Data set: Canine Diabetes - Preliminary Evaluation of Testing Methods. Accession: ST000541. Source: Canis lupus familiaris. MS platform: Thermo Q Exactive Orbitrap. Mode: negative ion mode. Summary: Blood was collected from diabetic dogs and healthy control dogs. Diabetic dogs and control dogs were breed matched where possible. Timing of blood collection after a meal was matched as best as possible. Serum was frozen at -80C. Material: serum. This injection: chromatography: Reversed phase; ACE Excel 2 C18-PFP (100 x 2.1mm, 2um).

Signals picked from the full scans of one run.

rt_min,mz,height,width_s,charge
15.30,854.5853,1.9e5,75,-
15.30,900.4967,9.5e4,69,-
15.32,401.1422,1.4e5,2,1
15.33,369.2043,1.8e5,2,1
15.33,449.1477,1.2e5,3,1
15.33,132.0566,3.2e5,1,-
15.33,116.8951,1.6e5,19,-
15.33,147.0674,1.4e5,4,-
15.33,172.0629,1.2e5,4,-
15.33,134.0724,1.0e5,11,-
15.33,141.0208,9.0e4,1,-
15.33,155.0364,8.7e4,1,-
15.33,184.0627,8.4e4,2,-
15.33,144.0566,8.3e4,4,-
15.33,202.0732,8.0e4,1,-
15.34,130.0410,6.2e5,4,1
15.34,110.0359,4.3e5,28,1
15.34,122.0360,4.2e5,4,1
15.34,163.0625,3.9e5,5,1
15.34,136.0515,3.6e5,11,-
15.34,124.0516,3.3e5,4,-
15.34,133.0520,3.3e5,4,1
15.34,134.0360,2.9e5,4,1
15.34,121.0520,2.6e5,3,-
15.34,148.0516,2.5e5,3,1
15.34,159.0675,1.7e5,2,-
15.34,186.0784,1.6e5,2,-
15.34,175.0624,1.5e5,1,-
15.34,123.0564,1.4e5,13,-
15.34,120.0203,9.3e4,4,-
15.34,198.0783,9.0e4,1,-
15.34,164.0465,8.9e4,3,-
15.34,121.0406,8.5e4,3,-
15.34,80.0249,7.4e4,2,-
15.34,135.0311,7.4e4,5,-
15.34,82.0293,7.3e4,1,-
15.39,99.9254,3.1e5,2,-
15.41,92.0250,4.4e5,24,1
15.41,90.0093,1.4e5,2,-
15.41,95.0248,7.5e4,4,-
15.44,116.9638,1.2e5,5,-
15.45,90.0093,2.3e5,1,-
15.45,104.0252,1.6e5,3,-
15.45,220.1467,1.2e5,3,-
15.45,99.9254,3.1e5,6,-
15.46,277.2170,6.3e5,2,1
15.46,377.1422,3.0e5,2,1
15.46,116.8949,1.6e5,13,-
15.46,425.1478,2.1e5,3,1
15.47,98.9389,2.2e5,8,-
15.47,118.9234,1.2e5,2,-
15.51,338.9741,1.6e5,2,1
15.51,512.9653,2.1e5,2,1
15.51,488.9648,1.3e5,2,-
15.51,490.9623,8.6e4,2,1
15.53,99.9254,3.2e5,8,-
15.58,465.3121,1.0e5,3,-
15.58,89.0239,8.2e4,61,-
15.59,98.9389,2.1e5,24,-
15.61,112.9987,8.4e4,5,-
15.62,120.0566,3.5e5,3,-
15.62,148.0516,2.0e5,6,-
15.62,205.9661,1.6e5,10,-
15.62,159.0676,1.6e5,3,-
15.62,171.0676,1.5e5,3,-
15.62,142.0409,8.9e4,5,-
15.62,105.0455,8.5e4,7,-
15.62,155.0363,8.5e4,1,-
15.62,134.0725,8.4e4,3,-
15.62,121.0406,7.9e4,1,-
15.62,144.0565,7.6e4,1,-
15.62,117.0600,7.3e4,3,-
15.62,175.0624,1.3e5,1,-
15.62,138.0672,1.2e5,3,-
15.62,162.0673,7.9e4,1,-
15.62,198.0784,7.4e4,5,-
15.63,116.7953,7.9e4,2,-
15.66,534.3563,9.1e4,4,1
15.67,313.0784,3.0e5,4,1
15.67,91.0297,1.6e5,55,-
15.68,239.0595,6.0e5,3,-
15.68,240.0596,1.0e5,3,-
15.68,581.1403,9.0e4,3,-
15.69,116.8955,1.5e5,11,-
15.70,116.9636,1.3e5,4,-
15.71,112.9986,8.9e4,7,-
15.73,427.1580,1.2e5,3,1
15.74,395.2200,2.0e5,3,1
15.74,475.1634,8.3e4,3,1
15.74,214.8592,1.4e5,135,-
15.74,99.9254,3.1e5,6,-
15.74,90.0093,2.4e5,1,-
15.74,104.0252,1.7e5,1,-
15.74,198.0783,7.2e4,2,-
15.77,99.9253,3.1e5,3,-
15.79,375.1319,8.1e4,3,1
15.84,286.8409,8.5e4,42,-
15.85,112.9987,9.0e4,4,-
15.86,90.0093,1.6e5,2,-
15.87,218.8532,3.9e5,90,-
15.89,99.9253,3.0e5,2,-
15.90,596.3930,2.1e5,8,1
15.90,262.9112,7.2e4,43,-
15.93,186.0784,1.3e5,1,-
15.93,198.0782,8.2e4,1,-
15.93,194.9736,7.5e4,1,-
15.93,401.1472,1.4e5,3,1
15.93,116.9636,1.3e5,7,-
15.93,353.1421,1.0e5,3,-
15.93,253.2170,7.3e4,3,-
15.93,622.4087,1.0e5,7,-
15.94,99.9253,3.3e5,3,-
15.94,116.8946,1.6e5,13,-
15.96,99.9253,3.0e5,1,-
15.96,217.8537,2.7e5,137,-
15.96,117.0599,1.1e5,2,-
15.97,453.1589,8.0e4,3,-
15.97,116.7952,9.6e4,3,-
15.98,403.1581,2.6e5,3,1
15.98,349.2380,1.3e5,3,1
15.98,371.2200,2.8e5,3,1
15.98,98.9389,2.2e5,10,-
15.98,451.1635,1.8e5,3,1
15.98,118.9233,1.0e5,5,-
15.99,99.9253,3.3e5,8,-
15.99,117.0622,9.2e4,3,-
15.99,112.9986,8.2e4,4,-
16.01,90.9331,8.8e4,44,-
16.02,256.8461,4.2e5,133,-
16.03,174.8634,1.2e5,44,-
16.04,220.8489,1.4e5,43,-
16.05,90.0093,1.4e5,5,-
16.07,260.9160,1.6e5,44,-
16.08,117.0606,1.1e5,2,-
16.11,257.8454,9.3e4,118,-
16.12,329.2485,4.7e5,3,1
16.15,92.0250,5.9e5,26,-
16.15,90.0093,2.2e5,1,-
16.15,80.0249,7.8e4,2,-
16.17,119.0362,1.1e5,17,-
16.19,175.0624,9.5e4,5,-
16.20,185.9159,9.5e4,118,-
16.21,145.0518,6.2e5,6,1
16.21,134.0359,2.3e5,6,-
16.21,171.0675,1.5e5,3,1
16.21,112.9987,9.7e4,9,-
16.21,184.0628,9.1e4,2,-
16.21,198.0782,7.8e4,3,-
16.21,202.0733,7.2e4,5,-
16.21,180.9729,2.0e5,101,-
16.21,499.0944,7.5e4,5,1
16.22,427.1632,3.4e5,5,1
16.22,118.9237,6.0e5,3,-
16.22,473.2823,2.2e5,12,-
16.22,199.8508,1.3e5,101,-
16.22,113.9265,7.4e4,116,-
16.22,162.9310,4.5e5,4,-
16.22,163.0625,3.6e5,5,-
16.22,90.0093,2.8e5,1,-
16.22,123.9019,2.4e5,17,-
16.22,108.0202,2.3e5,4,-
16.22,121.0520,2.3e5,6,-
16.22,325.2381,2.2e5,3,1
16.22,104.0252,1.8e5,2,-
16.22,347.2201,1.7e5,3,1
16.22,149.0466,1.6e5,6,-
16.22,125.8999,1.6e5,19,-
16.22,661.3983,1.3e5,3,1
16.22,95.0248,1.1e5,2,-
16.22,191.0573,8.8e4,5,-
16.22,80.0249,8.7e4,1,-
16.22,196.9018,8.4e4,4,-
16.22,164.0465,7.9e4,6,-
16.23,98.9389,2.6e5,38,-
16.23,161.9351,2.4e5,5,-
16.23,398.1318,1.7e5,3,1
16.23,377.1631,9.3e4,3,1
16.23,135.8947,5.6e5,44,-
16.23,194.9057,3.4e5,9,-
16.23,99.9253,3.4e5,10,-
16.23,252.9032,9.7e4,97,-
16.23,102.9377,7.4e4,6,-
16.23,533.1816,7.2e4,5,-
16.23,474.2853,8.2e4,6,-
16.24,132.9002,2.6e5,8,-
16.24,137.8917,1.9e5,7,-
16.24,119.9242,1.3e5,4,-
16.26,99.9253,3.0e5,2,-
16.28,116.9637,1.3e5,7,-
16.29,606.4089,2.8e5,13,-
16.31,99.9254,2.8e5,2,-
16.31,705.3310,8.3e4,9,-
16.32,607.4122,7.6e4,11,-
16.34,383.1894,1.1e5,11,-
16.34,431.1945,1.2e5,8,-
16.34,283.2639,9.0e4,6,-
16.36,90.0093,2.2e5,1,-
16.36,104.0252,1.4e5,2,-
16.39,157.0518,2.8e5,7,1
16.39,118.0409,2.7e5,7,-
16.39,117.0204,2.5e5,7,-
16.39,159.0675,1.4e5,3,-
16.39,186.0784,1.4e5,3,-
16.39,150.0671,1.1e5,3,-
16.39,175.0624,1.0e5,7,-
16.39,144.0566,8.8e4,2,-
16.39,155.0363,8.0e4,2,-
16.39,198.0783,7.8e4,3,-
16.39,194.9735,7.5e4,7,-
16.39,189.0780,7.1e4,2,-
16.40,99.9253,2.9e5,13,-
16.40,90.0093,2.0e5,2,-
16.40,91.0297,1.5e5,11,-
16.41,467.3277,1.1e5,5,1
16.41,112.9985,7.9e4,3,-
16.45,132.0566,3.6e5,3,-
16.45,159.0675,1.8e5,3,-
16.45,138.0671,1.3e5,3,-
16.45,198.0784,9.8e4,1,-
16.45,144.0565,8.1e4,3,-
16.47,92.0250,5.7e5,24,-
16.47,90.0093,3.1e5,2,-
16.47,104.0252,2.1e5,2,-
16.47,91.0297,1.8e5,8,-
16.47,107.0250,1.7e5,3,-
16.47,186.0784,1.5e5,3,1
16.47,147.0674,1.2e5,3,-
16.47,95.0248,1.1e5,2,-
16.47,175.0623,1.0e5,3,-
16.47,158.0470,9.6e4,5,-
16.47,134.0724,8.8e4,3,-
16.47,184.0627,8.7e4,3,-
16.47,82.0294,8.0e4,2,-
16.47,97.0406,7.9e4,2,-
16.47,80.0249,7.3e4,1,-
16.47,329.2487,7.3e4,3,-
16.47,125.0358,7.1e4,5,-
16.55,184.0628,9.3e4,2,-
16.55,191.0573,8.2e4,8,-
16.55,155.0363,7.3e4,2,-
16.55,205.9371,7.7e4,23,-
16.58,305.2484,9.2e4,3,1
16.61,99.9253,2.9e5,1,-
16.62,116.9635,1.3e5,3,-
16.64,92.0250,4.4e5,10,-
16.64,90.0094,1.2e5,1,-
16.64,159.0674,9.4e4,1,-
16.64,186.0785,8.5e4,1,-
16.64,147.0674,8.3e4,2,-
16.65,99.9253,2.9e5,2,-
16.65,286.8409,8.4e4,45,1
16.68,876.5759,1.6e5,37,-
16.69,655.1592,1.4e5,3,1
16.69,394.3320,9.5e4,4,1
16.69,313.0783,3.8e5,4,1
16.69,165.0407,2.2e5,4,-
16.70,99.9253,3.1e5,6,-
16.72,851.5637,5.4e5,38,-
16.74,922.4913,1.1e5,33,-
16.76,923.4939,7.6e4,31,-
16.77,98.9389,2.6e5,4,-
16.77,112.9986,1.1e5,9,-
16.78,99.9253,3.3e5,2,-
16.79,877.5795,9.1e4,36,-
16.79,116.9632,1.6e5,8,-
16.79,883.6258,8.1e4,43,-
16.80,428.3167,8.6e4,3,-
16.80,117.0603,9.5e4,1,-
16.80,775.5974,7.8e4,37,-
16.81,171.8314,1.5e5,22,-
16.81,112.9985,1.2e5,1,-
16.81,116.7953,9.0e4,2,-
16.81,155.8656,8.2e4,23,-
16.82,212.9107,1.5e5,26,-
16.82,99.9253,3.3e5,2,-
16.82,833.6101,9.3e4,39,-
16.82,142.9290,4.2e5,138,-
16.82,102.9323,2.4e5,138,-
16.83,167.8366,2.1e5,23,-
16.83,832.6062,1.7e5,46,-
16.83,882.6229,1.5e5,38,-
16.84,136.8628,4.8e5,27,-
16.84,194.9241,4.0e5,46,-
16.84,182.8999,1.2e5,26,-
16.84,174.8870,2.6e5,104,-
16.86,141.9237,2.6e5,96,1
16.86,89.0239,1.0e5,22,-
16.87,98.9389,2.9e5,6,-
16.87,162.9823,1.9e5,29,-
16.87,116.9622,1.5e5,9,-
16.87,164.8390,7.7e4,18,-
16.88,159.9390,3.3e5,25,-
16.88,119.9076,8.8e4,25,-
16.88,121.9997,1.2e5,50,-
16.88,146.9658,1.3e5,25,-
16.89,553.1313,8.9e4,20,-
16.89,99.9253,3.4e5,4,-
16.89,169.8340,2.8e5,22,-
16.89,260.9160,1.8e5,45,-
16.89,878.5897,1.1e5,43,-
16.89,119.9469,1.0e5,24,-
16.89,262.9112,7.8e4,45,-
16.89,196.9215,7.2e4,26,-
16.89,148.9387,9.9e4,46,-
16.90,80.9743,1.5e5,29,-
16.90,112.9986,1.4e5,10,-
16.90,104.9287,1.0e5,46,-
16.90,149.9944,5.2e5,104,-
16.90,163.8974,1.2e5,36,-
16.90,208.8247,8.0e4,32,-
16.90,82.9714,7.1e4,23,-
16.91,90.9331,8.1e4,45,-
16.91,116.8947,1.4e5,1,-
16.91,128.8815,7.1e4,18,-
16.91,113.9890,1.8e5,141,-
16.91,104.9536,1.3e5,50,-
16.91,158.9409,8.0e4,24,-
16.92,148.9186,4.0e5,45,-
16.92,176.8432,9.8e4,18,-
16.93,100.9606,5.5e5,115,-
16.93,248.9603,1.2e5,77,-
16.93,176.8841,9.5e4,26,-
16.94,831.5942,8.8e4,40,-
16.94,213.0151,8.7e4,20,-
16.94,900.5026,9.0e4,17,-
16.95,98.9389,2.7e5,7,-
16.96,99.9253,3.2e5,6,-
16.96,328.9035,7.5e4,46,-
16.96,138.8905,1.3e5,90,-
16.98,829.5784,3.5e5,13,1
16.98,875.4932,9.8e4,8,-
16.98,178.8423,1.1e5,19,-
16.98,184.8967,8.0e4,23,-
16.99,102.9566,3.5e5,75,-
16.99,874.4902,1.6e5,10,-
16.99,870.5475,1.0e5,9,1
17.00,800.5450,7.8e4,15,-
17.00,792.5318,9.4e4,7,-
17.01,129.0328,4.1e5,1,-
17.01,98.0357,2.5e5,2,-
17.01,151.0624,1.3e5,2,-
17.01,81.0453,8.4e4,3,-
17.02,133.0155,6.0e5,3,1
17.02,188.0576,4.5e5,2,-
17.02,165.0416,3.8e5,3,-
17.02,163.0625,3.8e5,2,-
17.02,135.0438,2.9e5,4,-
17.02,135.0676,2.8e5,2,-
17.02,199.0736,2.8e5,2,-
17.02,94.0407,2.7e5,5,-
17.02,176.0578,2.7e5,2,-
17.02,94.0043,2.5e5,4,-
17.02,186.0421,2.4e5,3,-
17.02,123.0438,2.1e5,4,-
17.02,148.0629,1.9e5,2,-
17.02,137.0468,1.7e5,3,-
17.02,173.0585,1.6e5,2,-
17.02,126.0309,1.5e5,3,-
17.02,140.0465,1.5e5,2,-
17.02,164.0341,1.5e5,3,-
17.02,160.0268,1.5e5,2,-
17.02,163.0261,1.4e5,2,-
17.02,160.0521,1.2e5,6,-
17.02,202.0734,1.2e5,2,-
17.02,187.0737,1.2e5,2,-
17.02,179.0573,1.2e5,2,-
17.02,190.0734,1.1e5,2,-
17.02,123.0075,1.1e5,3,-
17.02,215.0685,1.1e5,2,-
17.02,113.0356,9.3e4,3,-
17.02,152.0464,9.0e4,3,-
17.02,164.0578,8.6e4,2,-
17.02,173.0467,3.5e5,3,-
17.02,160.0392,3.4e5,3,-
17.02,148.0516,3.0e5,3,-
17.02,185.0585,2.7e5,3,-
17.02,138.0308,2.6e5,3,-
17.02,175.0623,2.3e5,3,-
17.02,82.0405,2.1e5,3,-
17.02,173.0715,1.9e5,3,-
17.02,195.0424,1.7e5,3,-
17.02,200.0577,1.7e5,3,-
17.02,136.0151,1.7e5,4,-
17.02,185.0715,1.6e5,3,-
17.02,162.0425,1.6e5,2,-
17.02,164.0465,1.4e5,4,-
17.02,175.0508,1.3e5,2,-
17.02,173.0350,1.2e5,2,-
17.02,213.0531,1.1e5,2,-
17.02,198.0421,1.1e5,3,-
17.02,196.0506,1.0e5,3,-
17.02,148.0272,1.0e5,3,-
17.02,213.0892,9.7e4,2,-
17.02,162.0311,9.2e4,4,-
17.02,238.0847,8.8e4,2,-
17.02,221.0580,8.6e4,4,-
17.02,201.0532,8.1e4,2,-
17.02,108.0565,6.3e5,3,1
17.02,144.0317,6.1e5,4,-
17.02,150.0308,5.4e5,4,1
